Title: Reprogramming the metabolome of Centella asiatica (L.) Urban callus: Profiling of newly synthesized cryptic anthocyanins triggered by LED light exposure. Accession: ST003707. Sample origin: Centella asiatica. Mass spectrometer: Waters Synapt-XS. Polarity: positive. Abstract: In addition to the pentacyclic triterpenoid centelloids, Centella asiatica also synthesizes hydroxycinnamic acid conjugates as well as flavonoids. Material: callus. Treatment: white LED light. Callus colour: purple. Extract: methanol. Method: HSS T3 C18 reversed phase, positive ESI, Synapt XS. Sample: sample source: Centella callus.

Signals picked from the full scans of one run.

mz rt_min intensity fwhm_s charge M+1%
378.211 6.06 3.2e2 3 - -
224.156 6.07 4.4e2 3 - -
200.006 6.07 3.4e2 3 - -
442.175 6.07 2.2e2 2 - -
171.164 6.07 2.3e2 10 - -
391.123 6.08 3.3e2 7 - -
280.121 6.08 2.3e2 2 - -
290.108 6.09 2.3e2 1 - -
176.090 6.09 4.2e2 3 - -
398.179 6.10 5.0e2 3 - -
359.128 6.11 2.6e2 4 - -
536.263 6.11 2.0e2 1 - -
354.169 6.12 2.4e2 1 - -
208.069 6.12 2.4e2 2 - -
359.132 6.12 2.4e2 2 - -
308.199 6.12 4.4e2 4 - -
415.159 6.12 2.2e2 3 - -
389.073 6.12 2.0e2 3 - -
280.123 6.12 2.5e2 3 - -
187.143 6.13 2.0e2 8 - -
361.142 6.14 6.5e2 7 - -
354.175 6.14 2.7e2 6 1 34
232.079 6.14 2.0e2 2 - -
195.140 6.14 2.0e2 3 - -
194.136 6.14 2.0e2 6 - -
247.188 6.15 2.0e2 7 - -
459.231 6.15 2.5e2 2 - -
325.178 6.15 5.0e2 5 - -
460.235 6.15 4.0e2 3 - -
200.006 6.15 3.3e2 8 - -
380.230 6.15 2.7e2 2 - -
229.139 6.18 3.8e2 4 - -
208.071 6.18 2.0e2 4 - -
361.147 6.18 6.9e2 4 - -
171.164 6.18 2.4e2 10 - -
430.173 6.18 3.9e2 3 - -
351.204 6.18 2.0e2 1 - -
200.006 6.19 3.3e2 8 - -
266.137 6.21 5.2e2 4 - -
191.013 6.21 2.3e2 3 - -
318.120 6.22 2.2e2 2 - -
224.149 6.22 2.9e2 8 - -
445.229 6.22 2.0e2 3 - -
171.167 6.23 2.0e2 2 - -
158.975 6.23 2.4e2 8 - -
208.075 6.23 1.9e2 2 - -
355.265 6.24 2.7e2 3 - -
277.113 6.24 2.4e2 2 - -
386.252 6.24 2.3e2 4 - -
195.139 6.25 3.4e2 3 - -
217.122 6.26 2.4e2 3 - -
448.180 6.26 3.2e2 2 - -
565.291 6.26 2.3e2 2 - -
473.179 6.26 2.3e2 4 - -
565.271 6.26 2.0e2 2 1 29
355.262 6.28 4.0e2 2 - -
224.146 6.28 2.2e2 1 - -
246.144 6.28 6.1e2 2 - -
143.087 6.28 2.5e2 3 - -
823.376 6.28 4.7e2 3 1 47
280.124 6.28 2.8e2 3 - -
432.269 6.28 2.0e2 3 - -
409.225 6.29 4.4e2 4 - -
355.267 6.29 4.1e2 5 - -
194.135 6.29 4.1e2 5 - -
191.011 6.29 2.6e2 8 - -
247.150 6.29 3.2e2 7 - -
211.127 6.29 3.0e2 3 - -
410.233 6.29 2.0e2 1 - -
661.307 6.29 3.8e2 4 1 44
361.106 6.30 3.2e2 5 - -
561.260 6.30 2.4e2 3 - -
432.258 6.30 3.1e2 3 - -
357.246 6.31 4.1e2 5 - -
360.209 6.31 4.7e2 3 - -
280.125 6.32 2.4e2 3 - -
565.212 6.32 2.8e2 1 - -
355.262 6.33 3.3e2 3 - -
270.217 6.34 5.4e2 3 - -
213.055 6.35 2.5e2 2 - -
285.123 6.36 4.2e2 2 - -
199.115 6.36 3.0e2 4 - -
355.266 6.36 2.6e2 3 - -
377.124 6.36 6.5e2 2 - -
357.191 6.36 4.1e2 6 - -
400.219 6.36 3.0e2 4 - -
181.104 6.36 4.1e2 6 - -
285.160 6.36 3.6e2 1 - -
541.259 6.36 2.9e2 2 - -
400.211 6.36 2.7e2 2 - -
230.089 6.36 2.6e2 3 - -
158.016 6.37 2.1e2 4 - -
377.118 6.37 7.2e2 6 - -
227.159 6.37 4.7e2 3 - -
382.205 6.37 2.8e2 4 - -
358.140 6.37 2.8e2 2 - -
232.075 6.37 2.6e2 3 - -
220.138 6.37 2.1e2 3 - -
285.156 6.37 3.8e2 3 - -
209.572 6.37 2.2e2 6 - -
213.060 6.38 2.9e2 3 - -
400.219 6.38 3.0e2 4 - -
304.137 6.39 5.5e2 2 1 23
230.092 6.39 2.2e2 3 - -
355.172 6.41 3.0e2 5 - -
158.976 6.41 2.5e2 3 - -
400.218 6.41 2.2e2 2 - -
203.157 6.41 2.4e2 4 - -
171.165 6.41 2.3e2 5 - -
232.076 6.41 2.0e2 1 - -
433.186 6.42 2.7e2 1 - -
375.101 6.42 2.5e2 4 - -
330.207 6.42 2.2e2 4 - -
357.185 6.43 2.4e2 3 - -
312.156 6.44 4.6e2 10 - -
280.121 6.44 2.6e2 10 - -
470.184 6.44 3.1e2 2 - -
261.116 6.44 3.4e2 3 - -
470.167 6.45 4.2e2 3 - -
163.140 6.45 2.4e2 2 - -
357.197 6.45 2.6e2 2 - -
290.113 6.45 5.2e2 5 - -
180.166 6.45 4.2e2 3 - -
359.208 6.45 3.1e2 2 2 33
224.146 6.45 2.6e2 3 - -
187.143 6.45 2.6e2 11 - -
400.216 6.45 2.1e2 3 - -
304.137 6.46 2.1e2 2 - -
261.144 6.47 2.4e2 2 - -
200.004 6.48 3.0e2 3 - -
375.213 6.48 2.2e2 2 - -
191.010 6.48 2.2e2 8 - -
330.212 6.49 2.8e2 3 - -
158.018 6.49 2.5e2 5 - -
280.120 6.49 2.2e2 2 - -
234.154 6.50 6.5e2 3 2 46
453.251 6.50 3.5e2 4 - -
194.135 6.50 2.5e2 3 - -
354.320 6.50 2.0e2 4 - -
375.219 6.50 2.0e2 3 - -
409.160 6.51 2.4e2 2 - -
295.107 6.51 2.1e2 3 - -
247.147 6.53 5.5e2 3 - -
247.131 6.53 5.2e2 5 - -
191.010 6.54 2.3e2 11 - -
394.240 6.54 2.2e2 1 - -
213.094 6.55 2.8e2 2 - -
205.112 6.55 2.3e2 2 - -
394.243 6.56 2.0e2 2 - -
211.127 6.57 5.7e2 3 - -
213.097 6.57 2.4e2 1 - -
305.139 6.57 2.0e2 3 - -
367.087 6.57 5.0e2 4 1 27
230.141 6.57 4.2e2 3 - -
230.087 6.57 3.4e2 1 - -
329.208 6.57 3.0e2 2 - -
358.136 6.57 2.1e2 2 - -
543.268 6.57 2.1e2 5 - -
677.324 6.57 2.7e2 2 - -
230.092 6.58 2.8e2 1 - -
285.123 6.58 4.7e2 4 - -
400.213 6.58 3.4e2 3 - -
340.160 6.58 3.1e2 2 - -
183.129 6.58 2.5e2 3 - -
384.219 6.58 2.1e2 4 - -
232.076 6.58 3.8e2 2 - -
199.117 6.58 3.5e2 3 - -
213.058 6.58 2.9e2 5 - -
277.112 6.58 2.6e2 5 - -
418.265 6.58 2.4e2 2 - -
194.138 6.58 2.0e2 5 - -
250.085 6.58 2.0e2 3 - -
418.271 6.59 2.9e2 2 - -
277.116 6.59 2.4e2 3 - -
248.128 6.59 2.2e2 5 - -
358.129 6.59 2.1e2 1 - -
199.113 6.59 3.7e2 3 - -
715.267 6.59 2.0e2 2 - -
181.103 6.60 4.8e2 5 - -
677.312 6.60 2.7e2 1 1 40
730.219 6.61 2.2e2 3 - -
209.573 6.61 2.5e2 3 - -
341.165 6.61 2.0e2 4 - -
359.128 6.62 6.1e2 6 - -
400.218 6.63 3.0e2 3 1 39
280.126 6.63 2.3e2 3 - -
359.125 6.63 7.0e2 5 - -
474.215 6.65 4.9e2 4 - -
423.214 6.65 2.5e2 3 - -
262.149 6.65 2.2e2 2 - -
228.155 6.65 5.5e2 3 - -
359.129 6.65 5.4e2 3 - -
334.183 6.65 2.5e2 2 - -
582.307 6.66 3.7e2 3 - -
158.017 6.66 2.2e2 9 - -
447.194 6.66 3.0e2 1 - -
330.196 6.66 2.8e2 6 - -
238.164 6.66 2.1e2 3 - -
171.164 6.67 3.0e2 2 - -
280.119 6.67 2.0e2 2 - -
229.172 6.68 3.5e2 5 - -
211.126 6.68 2.0e2 3 - -
447.201 6.68 3.5e2 3 - -
227.160 6.69 3.3e2 2 - -
280.125 6.69 2.7e2 3 - -
158.975 6.70 3.0e2 23 - -
200.003 6.70 2.8e2 2 - -
525.250 6.71 3.0e2 2 - -
467.218 6.74 2.2e2 3 - -
499.184 6.75 2.7e2 2 - -
280.122 6.75 2.6e2 5 - -
431.183 6.75 2.0e2 3 - -
359.133 6.75 2.6e2 2 - -
628.277 6.76 2.1e2 2 - -
303.165 6.76 5.3e2 2 - -
421.200 6.76 4.0e2 3 1 32
187.141 6.77 2.1e2 2 - -
191.010 6.77 2.0e2 6 - -
394.201 6.80 2.6e2 3 - -
280.119 6.80 3.0e2 7 - -
446.189 6.81 2.6e2 2 1 43
281.140 6.81 2.6e2 2 - -
393.214 6.81 2.5e2 2 - -
230.089 6.81 2.6e2 1 - -
628.249 6.81 2.3e2 1 - -
340.160 6.81 2.3e2 4 - -
218.158 6.82 4.9e2 3 - -
259.139 6.82 3.6e2 4 - -
358.133 6.82 3.3e2 3 - -
224.148 6.82 3.0e2 8 - -
701.278 6.82 2.6e2 3 - -
325.179 6.82 2.5e2 8 - -
433.109 6.82 2.2e2 2 - -
721.235 6.82 2.0e2 2 - -
199.115 6.82 5.3e2 4 - -
281.136 6.82 4.3e2 3 - -
400.216 6.82 4.0e2 4 - -
730.229 6.82 2.6e2 3 1 68
277.144 6.83 3.6e2 4 - -
227.106 6.83 2.7e2 3 - -
217.124 6.83 2.4e2 3 - -
677.307 6.84 5.8e2 3 1 35
489.210 6.84 2.4e2 3 - -
171.128 6.84 4.3e2 3 - -
363.152 6.84 3.2e2 3 - -
358.192 6.84 2.6e2 3 - -
281.141 6.84 2.6e2 2 - -
181.102 6.84 5.0e2 4 - -
230.087 6.84 3.8e2 3 - -
209.571 6.84 2.8e2 2 - -
213.059 6.85 2.5e2 1 - -
567.289 6.85 5.5e2 3 1 35
677.316 6.85 4.3e2 2 - -
668.352 6.85 2.4e2 3 - -
429.286 6.85 2.4e2 2 - -
568.315 6.86 2.0e2 2 - -
377.223 6.87 4.5e2 2 - -
200.007 6.87 3.4e2 6 - -
472.190 6.87 3.0e2 4 - -
511.278 6.87 2.2e2 3 - -
300.116 6.87 2.0e2 2 - -
301.130 6.87 3.3e2 3 - -
238.153 6.88 2.1e2 3 - -
270.169 6.88 4.1e2 4 - -
464.221 6.88 2.1e2 2 - -
197.097 6.89 2.3e2 2 - -
197.100 6.90 3.0e2 3 - -
341.207 6.90 2.1e2 3 - -
229.174 6.90 2.0e2 2 - -
511.287 6.91 3.4e2 6 - -
388.159 6.91 5.1e2 3 - -
265.178 6.91 3.9e2 2 - -
490.253 6.91 3.7e2 3 1 28
171.165 6.92 2.8e2 9 - -
191.010 6.92 2.5e2 3 - -
247.181 6.92 2.0e2 2 - -
283.191 6.92 4.7e2 3 - -
158.975 6.92 2.2e2 24 - -
354.315 6.93 2.0e2 10 - -
247.191 6.94 2.1e2 4 - -
370.209 6.94 3.0e2 4 - -
470.204 6.95 3.8e2 2 - -
370.203 6.95 3.4e2 4 - -
224.146 6.95 3.2e2 4 - -
280.120 6.95 2.6e2 2 - -
321.149 6.95 2.2e2 3 - -
191.014 6.95 2.1e2 3 - -
249.083 6.96 3.4e2 4 - -
201.143 6.96 4.9e2 3 - -
341.212 6.97 3.2e2 2 - -
274.166 6.97 2.8e2 2 - -
406.163 6.97 2.2e2 1 - -
321.144 6.97 2.2e2 3 - -
434.208 6.98 2.0e2 3 - -
361.164 6.98 2.2e2 3 - -
411.126 6.99 3.8e2 3 - -
415.100 6.99 3.3e2 5 1 31
459.289 6.99 4.2e2 1 1 32
341.118 7.00 6.4e2 4 1 19
224.148 7.00 3.0e2 9 - -
438.199 7.00 2.1e2 3 - -
400.123 7.01 2.3e2 4 - -
261.169 7.02 3.1e2 4 - -
265.085 7.03 3.3e2 2 - -
433.216 7.03 2.6e2 2 1 43
263.160 7.03 4.1e2 3 - -
259.132 7.03 2.6e2 2 - -
280.119 7.03 2.4e2 4 - -
242.172 7.04 5.0e2 3 - -
614.368 7.04 2.4e2 3 1 38
341.216 7.04 2.0e2 3 - -
231.191 7.04 3.1e2 3 - -
191.011 7.05 2.2e2 6 - -
263.163 7.05 3.5e2 3 - -
194.136 7.06 2.6e2 6 - -
353.119 7.06 4.7e2 8 - -
235.131 7.06 3.1e2 2 - -
411.129 7.06 2.3e2 4 - -
187.143 7.07 2.4e2 18 - -
398.163 7.07 2.4e2 4 - -
531.208 7.07 2.1e2 1 - -
249.092 7.08 2.2e2 2 - -
207.084 7.08 2.0e2 3 - -
224.144 7.09 2.2e2 2 - -
233.169 7.09 2.2e2 2 - -
208.079 7.10 2.0e2 2 - -
231.071 7.10 4.0e2 4 - -
280.119 7.10 3.6e2 5 - -
218.124 7.10 3.2e2 3 - -
292.201 7.10 3.4e2 1 - -
162.070 7.10 2.7e2 3 - -
249.084 7.10 2.1e2 2 - -
166.063 7.11 4.2e2 3 - -
218.120 7.11 2.8e2 2 - -
382.227 7.11 2.2e2 2 - -
518.284 7.11 2.0e2 4 - -
166.067 7.11 3.9e2 4 - -
308.119 7.11 2.2e2 3 - -
171.129 7.11 2.2e2 2 - -
208.080 7.11 2.1e2 4 - -
261.156 7.13 3.8e2 2 - -
251.161 7.13 3.0e2 3 - -
239.171 7.14 4.3e2 3 - -
463.180 7.14 2.9e2 3 - -
194.136 7.14 2.2e2 9 - -
222.133 7.15 6.2e2 3 - -
280.127 7.15 2.1e2 2 - -
239.166 7.15 4.1e2 2 - -
199.104 7.15 3.8e2 2 - -
171.165 7.15 2.6e2 11 - -
199.106 7.17 2.5e2 2 - -
464.219 7.17 2.4e2 1 - -
427.243 7.17 3.0e2 3 - -
525.273 7.17 2.5e2 2 - -
419.191 7.17 2.4e2 3 - -
397.209 7.18 2.4e2 3 1 36
560.274 7.19 2.3e2 6 - -
413.180 7.20 5.0e2 3 - -
399.131 7.20 3.1e2 3 - -
231.153 7.20 2.2e2 2 - -
394.170 7.20 4.2e2 3 - -
213.055 7.20 2.2e2 2 - -
386.141 7.21 2.9e2 2 - -
433.214 7.21 3.6e2 4 - -
399.125 7.21 2.6e2 3 - -
165.072 7.21 3.4e2 3 - -
361.172 7.22 5.5e2 1 - -
144.094 7.22 3.0e2 3 - -
171.167 7.22 2.5e2 1 - -
386.148 7.22 2.0e2 2 - -
344.213 7.22 2.0e2 2 - -
392.154 7.23 5.5e2 3 1 24
218.121 7.23 4.9e2 4 - -
361.179 7.23 4.4e2 3 - -
224.149 7.23 3.2e2 9 - -
165.069 7.24 3.2e2 4 - -
283.192 7.24 3.1e2 3 - -
397.109 7.24 6.1e2 4 1 24
211.129 7.24 3.9e2 2 - -
591.232 7.24 2.1e2 3 - -
211.125 7.25 3.0e2 2 - -
330.231 7.25 3.0e2 2 - -
560.263 7.25 2.2e2 2 - -
270.168 7.25 2.3e2 3 - -
397.207 7.26 6.3e2 4 - -
191.011 7.26 2.1e2 16 - -
211.124 7.27 3.2e2 2 - -
419.198 7.27 2.9e2 3 - -
230.140 7.27 2.1e2 4 - -
401.147 7.27 2.0e2 4 - -
296.158 7.27 3.8e2 3 - -
554.312 7.27 2.0e2 2 1 42
259.133 7.27 3.3e2 3 - -
224.150 7.27 2.4e2 2 - -
356.185 7.28 3.6e2 3 - -
361.139 7.28 2.8e2 4 - -
280.121 7.28 2.4e2 6 - -
196.133 7.28 3.7e2 5 - -
339.195 7.29 6.6e2 2 - -
371.301 7.29 3.0e2 3 - -
